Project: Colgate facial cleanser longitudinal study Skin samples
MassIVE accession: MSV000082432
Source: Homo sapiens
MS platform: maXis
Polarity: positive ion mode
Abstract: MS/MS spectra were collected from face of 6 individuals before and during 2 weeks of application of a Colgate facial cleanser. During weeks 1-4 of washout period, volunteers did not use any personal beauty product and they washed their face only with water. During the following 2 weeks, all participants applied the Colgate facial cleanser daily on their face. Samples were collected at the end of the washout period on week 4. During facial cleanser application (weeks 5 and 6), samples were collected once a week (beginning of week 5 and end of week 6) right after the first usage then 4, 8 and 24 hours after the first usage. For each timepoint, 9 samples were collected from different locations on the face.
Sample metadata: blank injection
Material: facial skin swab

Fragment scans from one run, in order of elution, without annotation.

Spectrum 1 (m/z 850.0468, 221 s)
227.9277 142
232.9328 123
282.1399 130
355.9578 90
359.9499 84
412.9456 150
431.9687 107
432.9337 111
482.9836 102
543.9734 98
563.9688 203
638.8915 90
676.0213 96
677.9903 84
766.9843 127
807.9987 999
809.0106 238
850.0496 700

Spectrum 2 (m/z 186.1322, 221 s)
127.1012 174
127.9770 75
145.1154 142
163.1174 999
164.1277 89
181.1361 174
186.1319 839

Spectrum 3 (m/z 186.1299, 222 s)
83.0761 70
89.0424 83
114.9710 55
120.0262 34
127.0969 75
145.1060 428
163.1176 999
164.1161 70
167.1488 96
169.1253 53
171.1335 92
181.1244 344
182.1254 136
186.1319 699

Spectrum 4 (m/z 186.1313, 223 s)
127.0938 151
129.0570 69
139.0027 59
145.1003 202
163.1148 773
164.1155 126
170.0614 93
181.1122 116
182.1192 139
186.1306 999

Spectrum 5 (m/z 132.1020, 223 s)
86.0946 326
121.9681 227
132.1052 999

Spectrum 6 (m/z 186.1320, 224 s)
99.0550 59
107.0554 39
113.0255 29
127.0946 160
145.1035 291
161.0957 28
163.1158 739
164.1183 76
167.9926 35
169.0605 44
169.0831 35
181.1257 270
186.1331 999

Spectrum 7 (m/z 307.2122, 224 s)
164.9336 284
173.0309 224
203.1304 233
219.0117 241
223.1182 181
227.0255 168
244.9765 250
280.1628 224
285.0828 215
307.2109 999

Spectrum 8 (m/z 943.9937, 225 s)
184.0719 203
208.9885 78
332.9635 159
349.2732 215
422.9323 159
426.2758 87
456.7774 140
459.0145 78
623.3110 181
690.9458 100
743.1484 78
809.8161 81
943.9897 999

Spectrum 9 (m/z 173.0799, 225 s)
95.0851 220
114.0930 339
150.0114 200
152.0147 82
173.0772 999

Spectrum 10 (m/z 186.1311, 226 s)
99.0597 108
103.0578 73
110.9805 44
118.0817 21
121.0671 102
127.0867 34
128.0944 37
143.9975 55
145.1036 175
163.1147 594
164.1116 59
165.1173 77
169.0831 72
181.1263 231
182.1237 54
186.1309 999

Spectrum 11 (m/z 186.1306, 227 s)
99.0633 104
121.0670 67
127.0971 48
128.0966 115
145.1028 112
163.1151 810
164.1196 71
165.1168 51
181.1234 401
182.1177 39
186.1323 999

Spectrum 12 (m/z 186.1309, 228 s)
85.0573 66
99.0646 63
121.1005 60
123.0791 68
135.0848 57
145.1083 260
163.1142 999
164.1139 55
165.1197 42
167.1367 51
170.0558 51
181.1245 340
181.9527 76
182.1233 46
186.1315 974

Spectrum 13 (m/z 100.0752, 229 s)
98.9820 125
100.0410 129
100.0768 999

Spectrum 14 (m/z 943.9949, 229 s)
202.8938 116
233.0789 136
253.8219 136
269.1329 58
279.0041 172
498.0127 163
532.0590 77
532.9812 61
618.0818 97
646.9384 72
687.0089 55
715.5143 36
760.8759 61
766.9388 113
832.9169 75
943.9872 999

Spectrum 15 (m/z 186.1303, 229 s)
99.0612 87
127.0930 81
145.1054 98
146.1102 44
163.1154 999
163.9452 31
164.1125 46
181.1259 127
181.9542 39
182.1245 96
186.1311 700

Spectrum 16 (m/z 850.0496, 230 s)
157.0915 82
183.9506 83
243.9512 92
248.9171 59
319.9496 60
338.9277 60
346.9774 52
471.9693 55
509.0035 73
543.9613 169
563.9610 133
607.9692 61
675.9851 102
696.4930 56
808.0073 999
809.0107 102
810.0418 78
850.0482 606

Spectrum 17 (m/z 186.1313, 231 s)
93.0355 44
99.0609 32
103.0537 33
125.0550 31
127.0943 51
128.0996 78
145.1020 107
161.9284 33
162.0070 34
163.1158 999
164.1195 31
169.1325 59
181.1267 189
182.1188 36
186.1315 622

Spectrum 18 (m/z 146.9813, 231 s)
99.0610 165
121.9688 169
123.9613 999
146.9827 267

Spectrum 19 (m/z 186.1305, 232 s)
89.0401 60
95.0166 44
127.0927 179
131.0022 48
135.0770 47
145.1070 46
146.1015 37
163.1150 999
164.1209 87
165.1221 61
181.1242 403
182.1232 46
186.1308 913

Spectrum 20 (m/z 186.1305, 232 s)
89.0401 49
99.0658 46
109.0664 59
127.0943 236
145.1042 148
147.0880 53
163.1148 942
164.1201 194
167.1057 49
169.0507 46
181.1227 292
182.1327 61
186.1311 999

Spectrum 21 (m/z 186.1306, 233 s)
97.0613 31
99.0639 84
116.0502 26
127.0948 40
140.0838 55
145.1037 250
149.1320 49
159.1076 57
163.1146 575
163.1984 21
164.1019 35
164.1188 67
181.1261 244
182.1286 49
186.1300 999

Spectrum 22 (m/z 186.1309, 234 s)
127.0947 43
128.1007 50
145.1010 57
163.0290 45
163.1139 924
163.9861 51
164.1155 83
181.1232 395
186.1298 999

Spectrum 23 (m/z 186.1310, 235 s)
99.0638 113
100.0788 51
107.0562 46
115.0593 39
135.0823 32
145.1021 69
162.7976 39
163.1140 999
165.1197 32
171.1366 48
181.1208 125
186.1295 574

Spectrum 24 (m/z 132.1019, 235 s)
86.0979 278
113.9661 181
114.0482 42
132.1047 999

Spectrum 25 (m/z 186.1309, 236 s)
99.0619 41
103.0524 52
107.0514 47
127.0977 110
128.9501 51
140.1383 37
145.0798 41
145.1084 210
163.1152 999
164.1170 76
181.1238 296
181.9451 45
182.1247 53
186.1319 874

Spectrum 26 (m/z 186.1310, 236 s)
89.0390 80
99.0600 75
115.0623 36
121.0688 80
127.0945 86
128.0953 38
145.1085 46
163.1139 999
164.1170 191
165.0948 36
166.1139 46
170.0531 52
170.0788 33
181.1274 216
183.1273 36
186.1312 838

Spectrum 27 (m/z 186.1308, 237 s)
93.0354 61
117.9811 34
121.0679 26
127.0941 52
135.0873 64
145.1024 30
149.1286 30
163.1157 766
164.1193 128
165.1117 32
181.1272 337
183.1266 24
186.1324 999

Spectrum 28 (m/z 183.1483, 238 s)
97.9652 987
99.9369 764
122.0734 811
145.1062 717
156.1399 999
157.1437 764
177.9765 611

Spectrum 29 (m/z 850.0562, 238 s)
129.0519 101
238.9747 91
339.9258 83
357.9545 120
431.9498 89
445.1136 86
448.8809 91
481.9993 102
523.9500 104
543.9579 123
655.9768 101
675.9791 102
676.9788 83
677.9626 101
695.9798 112
808.0028 999
809.0016 161
850.0484 589

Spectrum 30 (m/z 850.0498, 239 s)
185.0392 171
236.9629 204
269.1136 168
287.0891 142
321.9181 145
368.9913 204
389.9465 192
409.9964 142
450.9616 186
466.8250 180
523.9585 177
526.8990 157
543.9634 163
563.9695 160
675.9641 310
808.0184 999
808.9980 514
850.0563 736

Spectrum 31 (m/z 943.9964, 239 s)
244.8914 78
273.0457 156
308.0412 76
329.8860 97
331.8614 103
510.8740 97
528.7231 95
631.0018 32
827.0582 67
851.0064 84
907.8671 38
924.4156 42
943.9972 999

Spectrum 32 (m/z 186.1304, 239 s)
99.0547 59
107.0585 52
109.0674 65
145.1031 128
146.1031 35
163.1164 540
164.1177 49
181.1262 274
182.1236 75
183.0195 47
186.1318 999

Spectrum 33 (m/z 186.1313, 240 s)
127.0883 90
163.1155 999
164.1220 140
167.0745 112
167.1360 41
181.1207 144
186.1311 645

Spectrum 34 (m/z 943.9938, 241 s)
257.0201 53
379.8000 154
433.1464 117
463.0371 247
531.0566 190
545.1884 93
552.8845 105
584.9817 85
598.9001 138
657.9563 89
750.6913 133
943.9883 999

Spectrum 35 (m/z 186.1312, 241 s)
93.0343 151
113.9671 178
145.1026 140
163.1167 556
164.1171 202
176.0218 92
181.1285 187
186.1310 999

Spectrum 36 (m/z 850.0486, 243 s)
229.9219 113
248.9162 86
328.9750 63
359.9459 106
367.1828 94
368.9780 63
399.0420 69
454.9790 68
460.9853 75
543.9518 120
563.9857 210
572.0414 60
675.9839 195
695.9935 82
759.9597 71
807.9925 999
809.0101 114
850.0580 238

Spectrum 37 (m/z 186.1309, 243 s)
122.0657 38
123.1205 105
143.9178 115
145.1041 133
163.1139 999
163.1846 62
181.1270 131
186.1307 501

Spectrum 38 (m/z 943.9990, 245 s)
364.9984 96
407.1495 161
423.0807 113
456.8244 182
468.1501 158
566.9694 96
652.6885 130
678.0739 179
719.0117 120
836.0110 213
836.9285 79
839.1053 113
909.8495 165
943.9926 999

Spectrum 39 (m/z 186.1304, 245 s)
97.0480 210
128.9505 170
142.1219 191
163.1162 456
181.1224 253
186.1285 999

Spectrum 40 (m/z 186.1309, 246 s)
127.0918 201
139.0741 382
163.1133 999
163.9054 144
164.1140 312
181.9482 317
186.1272 674

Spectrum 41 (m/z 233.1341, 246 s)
105.0724 504
177.0882 320
189.0631 465
190.0736 233
191.0851 999
205.0973 456
218.1030 456

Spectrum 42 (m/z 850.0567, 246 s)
245.9334 142
310.9098 121
319.9329 128
350.9684 140
361.0732 135
362.9438 137
373.1365 149
543.9520 116
563.9675 123
588.2143 119
675.9846 305
684.9938 121
695.0094 114
716.0713 142
793.7608 114
807.9944 999
809.0042 396
850.0574 291

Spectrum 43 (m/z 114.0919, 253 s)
113.0226 243
114.0249 335
114.0870 999
114.1276 321

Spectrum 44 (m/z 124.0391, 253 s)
82.0261 218
124.0398 999

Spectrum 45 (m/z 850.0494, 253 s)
236.9618 104
250.9123 76
263.0710 89
292.9163 59
298.8290 72
329.9753 77
360.9275 72
369.1769 66
411.9240 69
449.9526 64
675.9710 69
676.0004 65
684.0130 62
695.9697 65
750.5803 96
789.9816 76
807.9952 999
848.0363 88

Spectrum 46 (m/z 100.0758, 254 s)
84.0419 193
100.0742 999

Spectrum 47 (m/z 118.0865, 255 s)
118.0884 999

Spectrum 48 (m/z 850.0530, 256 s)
227.9252 120
234.9671 89
246.9166 96
317.1761 157
319.9379 133
359.9469 215
411.9430 78
498.8221 96
563.9797 109
629.3290 96
659.1806 92
675.9899 235
716.9288 126
754.6890 94
790.0294 81
808.0006 999
809.0121 228
850.0428 672

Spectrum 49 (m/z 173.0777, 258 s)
128.1129 283
154.9826 311
173.0792 999

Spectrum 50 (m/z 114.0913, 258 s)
113.1027 148
113.9658 230
114.0920 999

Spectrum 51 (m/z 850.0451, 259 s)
172.9885 116
176.9865 116
228.9162 85
236.9572 74
272.9105 102
328.9729 109
337.9249 89
337.9557 72
338.9202 72
391.0857 92
436.9507 169
505.0348 72
541.1031 96
628.9500 80
675.9883 125
808.0114 999
809.0020 221
850.0570 421

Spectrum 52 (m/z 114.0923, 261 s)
113.0696 157
114.0571 125
114.0921 999

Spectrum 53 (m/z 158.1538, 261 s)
97.0641 999

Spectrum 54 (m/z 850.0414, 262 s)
247.9405 110
302.8858 104
359.9387 158
366.7154 95
419.9864 93
431.9635 132
433.9679 123
436.9534 123
451.9301 99
460.9927 156
490.9901 132
555.0201 104
561.3467 108
563.9659 110
675.9854 99
808.0146 999
809.0098 208
850.0298 275

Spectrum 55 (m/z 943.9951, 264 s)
365.0330 109
452.8594 103
514.1679 55
595.9009 99
875.9308 41
943.9968 999

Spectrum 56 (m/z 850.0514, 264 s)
157.0863 209
229.9273 201
247.9302 150
279.1204 127
290.9303 133
318.9418 125
319.9355 156
328.9972 184
449.9632 130
471.9636 368
523.9587 153
543.9502 269
563.9696 192
675.9849 173
681.0953 122
808.0055 999
809.0128 495
850.0451 535

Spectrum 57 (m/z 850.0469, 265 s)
80.9432 102
227.9125 108
236.9617 60
243.0433 115
263.2386 81
276.8264 56
339.9348 62
359.9370 103
563.9653 155
613.0079 105
675.9768 299
678.0034 59
750.9786 62
770.0201 65
807.9918 999
809.0084 305
810.0204 97
850.0438 382

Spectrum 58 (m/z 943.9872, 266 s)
112.0365 146
309.1349 196
349.0853 123
484.9268 141
557.0433 39
582.0820 110
661.8174 44
680.8805 178
682.5309 47
764.0116 86
804.7632 110
903.8649 105
943.9916 999

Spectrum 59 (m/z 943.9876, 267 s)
288.1917 123
293.1313 151
350.9545 121
362.9085 112
394.9875 96
452.8627 85
478.0183 63
497.1776 107
547.8967 255
572.7578 151
584.2622 82
692.9501 71
728.5706 121
790.8869 132
887.9227 145
928.6910 159
940.3139 102
943.9994 999

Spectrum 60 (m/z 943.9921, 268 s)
156.8581 39
222.9205 97
230.9685 101
522.0562 66
539.9970 47
553.7635 35
557.0718 27
557.7524 53
594.7583 90
602.9462 148
705.1516 80
741.9080 55
797.3178 103
806.7516 58
828.9414 64
832.0634 84
907.5601 39
943.9917 999
